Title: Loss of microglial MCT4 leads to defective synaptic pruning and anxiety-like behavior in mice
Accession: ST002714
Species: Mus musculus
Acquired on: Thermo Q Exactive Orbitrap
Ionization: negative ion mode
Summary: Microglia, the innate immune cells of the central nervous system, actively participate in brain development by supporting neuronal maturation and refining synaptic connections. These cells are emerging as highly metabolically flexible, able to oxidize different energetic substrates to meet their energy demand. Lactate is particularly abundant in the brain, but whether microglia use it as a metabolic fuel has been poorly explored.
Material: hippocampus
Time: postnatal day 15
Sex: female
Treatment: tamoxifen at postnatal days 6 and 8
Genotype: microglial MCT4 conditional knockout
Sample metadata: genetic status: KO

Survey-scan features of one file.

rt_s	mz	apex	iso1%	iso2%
52	153.066	1.6e4	-	-
53	200.911	1.7e4	-	-
53	303.083	1.6e4	-	-
53	194.876	1.6e4	-	-
53	118.950	1.5e4	-	-
53	384.995	1.3e4	-	-
53	306.076	1.2e4	-	-
53	216.868	1.2e4	-	-
53	176.933	1.1e4	-	-
53	212.910	9.9e3	-	-
53	161.993	6.9e3	-	-
53	217.959	6.8e3	-	-
53	207.998	6.6e3	-	-
53	201.135	6.4e3	-	-
53	226.948	6.3e3	-	-
53	161.045	4.9e3	-	-
53	243.062	8.3e4	-	-
53	172.916	7.1e4	-	-
53	226.996	1.2e4	-	-
53	152.935	1.1e4	-	-
53	168.042	1.0e4	-	-
53	214.984	1.0e4	-	-
53	272.864	7.3e3	-	-
53	135.920	7.2e3	-	-
53	338.066	6.6e3	-	-
53	135.044	6.2e3	-	-
54	174.040	8.8e4	-	-
54	347.039	7.9e4	12	-
54	136.961	1.6e4	-	-
54	290.945	1.5e4	-	-
54	222.914	1.3e4	-	-
54	130.050	1.0e4	-	-
54	196.935	1.0e4	-	-
54	172.973	9.4e3	-	-
54	369.021	8.5e3	-	-
54	225.061	5.9e3	-	-
54	156.942	4.7e4	-	-
54	346.055	4.1e4	-	-
54	133.013	3.5e4	-	-
54	198.953	1.5e4	-	-
54	426.022	8.2e3	-	-
54	118.941	6.9e3	-	-
54	105.018	6.1e3	-	-
54	240.963	4.6e3	-	-
55	109.940	1.8e4	-	-
55	103.002	1.5e4	-	-
55	156.000	8.4e3	-	-
55	98.972	5.7e3	-	-
55	194.936	2.7e4	-	-
55	178.984	7.9e3	-	-
55	94.963	6.5e3	-	-
55	238.946	5.2e3	-	-
56	195.905	2.5e4	-	-
56	190.918	6.8e3	-	-
56	322.044	5.2e3	-	-
56	118.931	1.1e4	-	-
56	229.011	1.1e4	-	-
56	133.984	5.9e3	-	-
56	234.930	5.1e3	-	-
57	136.890	4.2e4	-	-
57	96.976	2.2e4	-	-
57	192.910	1.0e4	-	-
57	354.061	9.8e3	-	-
57	96.971	4.7e3	-	-
57	172.885	2.0e4	-	-
57	135.893	1.8e4	-	-
57	123.019	1.1e4	-	-
57	116.924	6.3e3	-	-
58	259.022	1.9e4	-	-
58	161.893	1.6e4	-	-
58	171.897	7.0e3	-	-
58	347.059	4.7e3	-	-
58	118.925	3.6e4	-	-
58	289.055	2.5e4	-	-
58	305.029	2.2e4	-	-
58	156.920	1.6e4	-	-
58	323.029	1.6e4	-	-
58	362.050	1.4e4	-	-
58	138.979	1.2e4	-	-
58	365.050	1.1e4	-	-
58	147.048	1.1e4	-	-
58	126.029	1.0e4	-	-
58	206.949	9.5e3	-	-
58	138.030	9.1e3	-	-
58	141.029	8.8e3	-	-
58	192.919	8.1e3	-	-
58	132.899	7.9e3	-	-
58	351.035	7.7e3	-	-
58	196.894	7.4e3	-	-
58	345.023	7.2e3	-	-
58	171.005	7.1e3	-	-
58	133.051	6.3e3	-	-
58	126.055	5.9e3	-	-
58	99.055	5.9e3	-	-
58	158.958	5.6e3	-	-
58	108.055	5.5e3	-	-
58	154.974	5.3e3	-	-
59	114.933	4.1e4	-	-
59	156.894	2.3e4	-	-
59	116.034	1.9e4	-	-
